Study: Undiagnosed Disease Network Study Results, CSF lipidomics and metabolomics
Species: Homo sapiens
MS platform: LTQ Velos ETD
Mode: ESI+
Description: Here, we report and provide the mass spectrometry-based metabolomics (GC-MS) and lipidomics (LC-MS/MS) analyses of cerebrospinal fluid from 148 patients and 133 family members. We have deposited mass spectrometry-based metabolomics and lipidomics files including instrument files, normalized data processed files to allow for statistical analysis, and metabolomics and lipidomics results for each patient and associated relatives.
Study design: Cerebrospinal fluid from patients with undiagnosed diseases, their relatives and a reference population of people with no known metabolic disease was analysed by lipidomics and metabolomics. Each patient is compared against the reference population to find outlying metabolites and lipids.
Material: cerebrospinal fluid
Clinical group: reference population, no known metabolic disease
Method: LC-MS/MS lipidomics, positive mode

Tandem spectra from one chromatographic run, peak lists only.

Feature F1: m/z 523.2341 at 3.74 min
mz,intensity
337.171,32
363.257,32
365.390,47
403.288,40
405.215,34
407.157,38
409.317,57
421.279,35
423.189,51
425.186,35
435.144,60
443.259,39
447.361,34
461.417,38
463.116,435
463.998,61
465.170,999
487.154,91
491.253,66
505.207,434
506.223,257
514.812,84

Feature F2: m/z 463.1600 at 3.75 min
mz,intensity
147.117,15
177.031,11
275.009,156
351.040,214
407.103,999

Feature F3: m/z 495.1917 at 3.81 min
mz,intensity
195.043,11
313.151,16
369.213,127
383.083,12
439.134,999
439.824,32
477.254,14

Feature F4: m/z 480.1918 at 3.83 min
mz,intensity
399.271,14
400.243,30
417.337,10
419.165,15
420.276,25
423.193,11
424.166,51
425.073,20
448.350,13
461.350,26
462.394,77
463.122,999
464.015,19
471.833,106
480.193,127

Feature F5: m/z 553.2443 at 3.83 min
mz,intensity
127.168,37
141.821,42
170.853,42
195.043,56
204.073,43
221.117,46
253.758,39
313.126,69
331.127,48
369.180,132
419.149,97
425.207,43
439.128,354
487.551,50
495.188,999

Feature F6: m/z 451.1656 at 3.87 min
mz,intensity
331.122,44
339.111,13
377.132,25
387.146,560
387.823,11
391.246,22
393.270,15
395.051,999
395.783,26
415.303,11
433.117,507
434.092,27

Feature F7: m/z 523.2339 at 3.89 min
mz,intensity
193.154,22
219.109,22
277.123,26
281.221,34
337.068,38
385.393,33
393.295,36
405.310,28
411.080,22
433.354,31
435.291,32
443.337,46
459.374,26
463.164,266
465.211,999
487.294,33
491.564,23
504.344,52
505.303,263
506.172,171
514.869,154
517.540,55

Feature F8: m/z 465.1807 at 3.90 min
mz,intensity
331.173,38
377.106,25
387.185,628
387.831,13
407.148,10
408.233,51
409.134,425
433.161,999

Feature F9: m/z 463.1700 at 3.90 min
mz,intensity
147.117,12
177.031,13
275.009,136
351.040,211
407.103,999
463.171,842

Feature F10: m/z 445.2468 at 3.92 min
mz,intensity
181.167,15
255.190,14
313.204,28
333.203,16
347.131,12
355.267,26
357.330,17
363.329,29
369.198,16
381.239,17
385.264,46
387.265,23
400.737,13
403.373,12
408.762,13
409.381,21
411.211,15
413.265,27
426.691,53
427.337,528
428.319,999
429.171,112

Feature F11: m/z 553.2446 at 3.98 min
mz,intensity
309.091,15
325.181,12
367.302,13
382.828,12
423.218,23
439.345,18
442.325,12
463.245,21
465.414,17
466.207,20
477.324,13
479.271,30
481.493,15
493.281,56
495.208,999
497.165,16
507.434,20
517.202,18
523.413,15
535.186,103
544.169,17
544.999,34

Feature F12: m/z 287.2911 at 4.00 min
mz,intensity
104.046,24
128.069,35
147.110,260
227.137,6
259.255,8
269.153,36
287.290,999

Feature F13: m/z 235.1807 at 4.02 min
mz,intensity
83.116,78
121.123,46
123.115,58
127.139,31
133.088,32
135.136,53
137.146,37
147.099,50
149.180,83
151.119,47
161.199,75
165.194,96
175.183,208
177.188,171
179.133,113
191.211,38
193.221,130
199.200,49
207.132,92
217.162,999
218.229,34

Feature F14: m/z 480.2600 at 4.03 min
mz,intensity
90.101,28
98.976,31
108.863,31
116.053,33
133.087,45
136.120,30
151.126,32
179.047,66
180.042,130
189.208,34
193.127,33
195.042,79
313.121,66
351.041,70
369.184,222
407.103,851
424.129,362
463.166,999
465.069,43

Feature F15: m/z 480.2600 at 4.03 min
mz,intensity
400.294,99
408.835,18
424.238,65
425.190,33
461.342,11
463.150,999
464.094,22
471.877,120

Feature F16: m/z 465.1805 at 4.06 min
mz,intensity
331.130,46
377.090,26
387.179,665
407.058,10
408.180,52
409.109,480
433.132,999
433.756,22

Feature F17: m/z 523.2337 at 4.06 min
mz,intensity
313.133,10
323.207,14
337.171,15
393.131,12
394.386,11
425.191,10
435.232,14
441.215,23
447.397,13
463.245,89
465.206,743
479.288,18
481.445,11
486.359,12
487.404,14
488.279,16
504.592,27
505.354,105
506.258,181
511.779,11
516.679,17
523.233,999

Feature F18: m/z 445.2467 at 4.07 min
mz,intensity
301.234,15
313.209,11
315.089,34
325.200,22
350.195,11
369.204,16
372.953,11
382.235,11
387.186,19
401.125,12
409.208,36
427.292,381
428.316,999
429.089,98
439.061,25

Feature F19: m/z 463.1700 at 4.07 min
mz,intensity
147.117,14
275.009,117
351.040,211
407.103,999
463.166,295

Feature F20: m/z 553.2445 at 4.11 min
mz,intensity
295.225,14
309.267,13
449.401,12
465.161,25
466.243,12
493.349,51
495.218,999
495.930,21
497.114,11
509.175,13
517.343,14
535.175,62
545.023,35

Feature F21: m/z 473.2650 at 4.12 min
mz,intensity
329.230,18
341.257,47
358.442,16
359.421,15
360.295,17
361.146,15
391.243,16
399.234,14
409.236,46
410.331,33
413.181,41
417.278,21
419.864,27
425.473,230
429.281,21
437.372,20
441.209,23
454.335,29
455.322,115
456.337,57
462.054,25
467.536,999

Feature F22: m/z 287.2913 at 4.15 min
mz,intensity
104.088,106
128.073,150
147.089,999
241.298,23
245.199,33
251.259,31
269.176,242
270.269,27

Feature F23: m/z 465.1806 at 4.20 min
mz,intensity
331.149,38
377.091,26
387.201,611
408.240,43
409.106,489
433.152,999

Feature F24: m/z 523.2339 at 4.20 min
mz,intensity
229.230,14
233.292,11
267.102,12
274.199,11
303.144,11
321.273,15
341.331,12
365.061,17
390.254,11
435.319,43
438.213,19
449.387,21
463.186,134
464.165,21
465.171,999
479.251,29
487.322,41
490.797,20
491.474,41
504.675,49
505.365,56
506.535,15

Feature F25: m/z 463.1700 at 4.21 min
mz,intensity
177.032,11
275.009,119
351.040,225
407.103,999
463.166,253

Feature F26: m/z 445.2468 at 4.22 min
mz,intensity
183.205,118
197.246,149
223.112,232
239.192,133
255.107,147
307.194,102
311.305,102
315.079,350
332.881,120
335.171,108
341.080,243
362.983,174
371.152,199
372.694,341
385.162,390
386.247,140
387.338,210
391.262,141
413.327,319
427.285,999
428.507,770
429.270,973

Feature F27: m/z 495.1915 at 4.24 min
mz,intensity
195.043,11
313.213,17
369.212,133
383.038,10
439.141,999
440.184,12
495.196,359

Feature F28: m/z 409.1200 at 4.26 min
mz,intensity
331.154,625
352.075,22
353.072,26
377.095,999
391.315,21

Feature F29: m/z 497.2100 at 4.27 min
mz,intensity
97.005,169
101.060,38
149.037,60
167.047,77
181.026,53
189.032,193
195.042,41
197.058,507
241.063,129
245.094,999
301.157,362
313.121,40
314.124,78
369.184,38
370.187,165
371.189,67
391.108,64
401.210,536
419.220,161
440.132,187
441.135,100
447.171,121

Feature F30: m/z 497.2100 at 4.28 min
mz,intensity
197.099,127
245.133,16
301.154,24
370.219,21
371.203,28
401.269,439
409.126,15
419.227,999
419.907,26
439.208,34
440.190,154
441.183,169
447.203,225
454.962,17
465.211,558
466.182,10
479.220,273

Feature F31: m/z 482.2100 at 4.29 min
mz,intensity
251.837,14
291.239,11
422.371,10
425.221,25
426.226,11
440.059,121
446.240,11
463.352,10
464.275,75
465.206,999

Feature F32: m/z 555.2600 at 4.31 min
mz,intensity
305.983,10
309.005,11
425.349,13
465.256,11
467.235,17
470.183,11
495.338,73
496.250,124
497.244,999
513.388,47
519.253,14
537.327,45

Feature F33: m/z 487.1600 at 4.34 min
mz,intensity
439.986,661
469.374,154
481.971,999

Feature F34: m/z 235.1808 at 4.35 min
mz,intensity
86.072,877
113.090,24
121.114,13
123.052,20
135.127,45
139.125,14
151.105,11
153.018,12
159.161,12
161.143,48
163.107,44
165.180,25
175.227,66
189.190,56
191.192,31
193.171,15
207.154,55
217.188,334
235.179,999

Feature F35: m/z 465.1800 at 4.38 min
mz,intensity
331.148,41
377.095,25
387.201,654
407.131,20
408.113,90
409.125,319
433.138,999
433.752,26

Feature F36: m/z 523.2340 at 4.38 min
mz,intensity
303.193,10
307.054,11
351.152,12
361.361,17
412.324,17
433.367,25
438.963,10
462.237,17
463.149,134
465.114,999
465.804,25
479.516,21
493.200,27
505.351,24
506.251,17

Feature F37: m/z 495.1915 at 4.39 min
mz,intensity
195.093,13
313.177,17
369.227,132
383.089,12
439.148,999
439.864,31

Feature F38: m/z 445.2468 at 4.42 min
mz,intensity
124.003,112
221.107,148
231.077,103
238.168,108
257.074,117
277.293,92
302.335,199
311.168,94
313.379,283
333.366,106
347.313,121
355.654,143
357.045,185
385.217,394
387.165,265
401.004,406
410.240,128
413.186,165
418.090,106
422.271,88
427.308,481
429.083,999

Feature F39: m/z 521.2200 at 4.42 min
mz,intensity
191.105,141
349.888,239
361.238,213
385.252,239
407.179,210
409.225,241
421.951,185
444.324,557
447.328,171
458.139,158
461.228,863
463.414,569
464.285,144
465.220,459
469.342,382
478.508,236
485.090,243
486.357,193
489.263,226
502.803,282
503.404,999
504.228,474

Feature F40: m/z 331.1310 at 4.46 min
mz,intensity
83.081,65
101.051,24
175.015,446
181.031,51
227.040,59
231.081,276
271.236,19
275.055,644
289.226,9
299.192,7
301.108,15
303.360,9
313.181,44
331.132,999

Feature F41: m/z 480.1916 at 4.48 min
mz,intensity
132.828,19
133.086,35
152.974,21
158.953,22
179.047,413
180.051,61
206.259,21
245.091,25
259.816,19
275.007,55
337.158,42
351.042,88
407.103,822
423.137,50
424.138,33
463.165,999
480.194,50

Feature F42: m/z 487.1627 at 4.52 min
mz,intensity
425.161,8
426.168,11
427.183,12
431.217,30
439.891,30
451.286,5
469.314,21
470.224,6
477.998,6
478.848,9
481.978,17
487.159,999

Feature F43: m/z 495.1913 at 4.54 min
mz,intensity
195.023,12
313.101,14
369.202,133
383.045,12
439.092,999
440.066,33

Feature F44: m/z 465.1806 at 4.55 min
mz,intensity
331.131,43
369.245,12
377.222,27
387.184,660
387.810,15
408.282,22
409.147,322
433.188,999
434.028,13
447.211,21

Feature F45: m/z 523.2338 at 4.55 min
mz,intensity
316.952,35
365.191,56
367.159,39
385.196,74
391.370,41
392.905,53
405.408,56
409.217,48
419.373,41
463.202,279
465.208,999
467.232,119
469.166,37
471.529,40
479.156,41
487.375,85
488.372,44
493.290,87
502.782,43
505.360,286
506.243,61
517.008,41

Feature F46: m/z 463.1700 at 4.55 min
mz,intensity
147.117,21
177.032,10
275.009,171
351.040,167
405.122,16
406.128,72
407.102,792
463.165,999

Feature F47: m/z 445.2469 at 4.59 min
mz,intensity
198.052,159
305.265,97
307.189,153
343.144,185
345.288,347
351.300,213
382.381,174
383.231,335
385.232,162
389.133,151
397.169,78
410.320,56
413.059,245
426.270,263
427.198,961
428.288,563
429.215,999

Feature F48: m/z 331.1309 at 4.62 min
mz,intensity
83.071,112
101.042,46
175.034,682
181.076,64
227.051,101
231.080,391
275.067,999
275.858,15
283.165,17
301.119,31
313.273,26

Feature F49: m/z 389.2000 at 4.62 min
mz,intensity
175.016,68
176.020,37
177.020,44
231.078,42
232.083,37
233.084,34
276.071,45
277.074,55
331.130,19
332.134,299
333.137,999
389.200,152

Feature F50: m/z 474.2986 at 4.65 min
mz,intensity
164.982,61
169.180,73
255.168,150
311.199,66
369.178,63
387.170,715
397.287,86
411.455,77
414.204,167
415.006,118
417.268,69
421.083,73
423.303,79
427.105,74
437.263,62
438.405,88
439.300,392
440.306,61
455.287,202
456.271,374
457.227,999
467.852,414

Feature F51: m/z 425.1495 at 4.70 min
mz,intensity
123.041,30
165.031,23
168.077,20
181.086,21
189.032,17
195.042,126
209.078,41
214.082,40
223.094,22
232.944,15
313.120,72
323.182,21
325.087,30
337.164,21
343.105,42
351.179,15
365.147,32
365.194,35
369.052,37
383.157,51
384.164,16
425.147,999

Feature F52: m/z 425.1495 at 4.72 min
mz,intensity
123.095,71
181.182,61
195.116,143
237.136,67
293.151,80
295.163,96
311.267,63
325.076,143
335.289,76
337.195,179
343.215,62
351.263,130
361.316,62
365.112,454
367.231,122
368.954,155
379.373,131
389.123,143
393.170,101
395.124,118
407.179,999
408.256,181

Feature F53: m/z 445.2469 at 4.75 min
mz,intensity
123.119,187
203.172,265
239.131,285
315.192,326
333.209,829
353.297,255
357.073,256
357.772,199
380.955,424
382.461,224
384.274,273
385.320,845
386.213,183
387.262,241
389.452,293
400.745,429
402.304,253
409.177,893
413.290,254
426.732,695
427.502,999
429.284,964

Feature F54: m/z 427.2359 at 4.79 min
mz,intensity
185.203,333
207.221,75
239.039,75
269.123,308
287.287,82
295.202,123
297.261,273
311.293,68
315.163,648
337.269,79
339.211,174
353.393,70
367.084,384
369.223,143
371.312,127
383.219,152
391.229,133
395.207,101
408.703,211
409.372,854
410.370,187
427.237,999

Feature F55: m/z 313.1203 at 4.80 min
mz,intensity
83.071,604
169.200,15
171.176,10
175.020,267
181.109,18
201.198,10
225.174,15
227.030,63
231.129,35
239.117,28
243.111,22
249.245,11
253.247,42
257.079,999
267.180,28
271.151,24
277.078,21
281.244,10
283.059,30
285.262,13
295.266,146
296.096,13

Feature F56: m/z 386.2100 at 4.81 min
mz,intensity
99.096,22
203.145,19
212.259,19
214.254,21
256.186,36
268.131,16
277.226,18
298.171,45
314.195,85
323.145,31
326.268,51
327.136,59
328.142,27
341.198,50
343.362,23
350.376,49
351.096,59
359.004,20
368.321,173
369.199,999
370.069,37
372.392,23

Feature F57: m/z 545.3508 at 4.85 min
mz,intensity
96.081,649
211.850,266
343.121,260
359.993,231
360.019,213
374.678,283
448.175,260
472.077,542
475.715,247
489.120,999

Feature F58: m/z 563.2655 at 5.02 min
mz,intensity
211.214,35
317.033,38
357.112,41
431.062,40
449.092,36
465.247,51
475.376,58
501.478,36
503.192,200
504.334,58
505.319,113
506.333,51
507.190,999
517.487,51
519.277,82
527.173,56
528.274,38
531.252,44
544.413,81
545.282,335
546.293,83
554.674,112

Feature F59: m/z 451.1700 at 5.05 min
mz,intensity
117.010,34
135.021,28
147.021,28
165.032,154
175.016,59
181.027,18
231.079,68
260.993,52
275.069,41
313.121,50
321.030,61
331.132,999
338.029,20
339.041,129
347.082,22
369.184,77
377.093,428
387.195,597
394.090,33
395.103,881
433.155,519
451.165,416

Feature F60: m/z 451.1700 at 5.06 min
mz,intensity
331.133,44
339.067,12
377.156,22
387.186,591
393.117,28
394.245,155
395.101,999
433.139,501
451.164,77

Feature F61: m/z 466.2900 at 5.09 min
mz,intensity
104.107,508
184.074,999
258.110,25
283.227,34
389.209,13
393.088,40
448.283,135
466.293,460

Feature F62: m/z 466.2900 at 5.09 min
mz,intensity
104.116,153
184.097,280
448.345,999
449.166,250
449.785,14

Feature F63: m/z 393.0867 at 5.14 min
mz,intensity
239.248,10
333.209,19
335.301,12
337.036,999
337.712,43
375.165,69
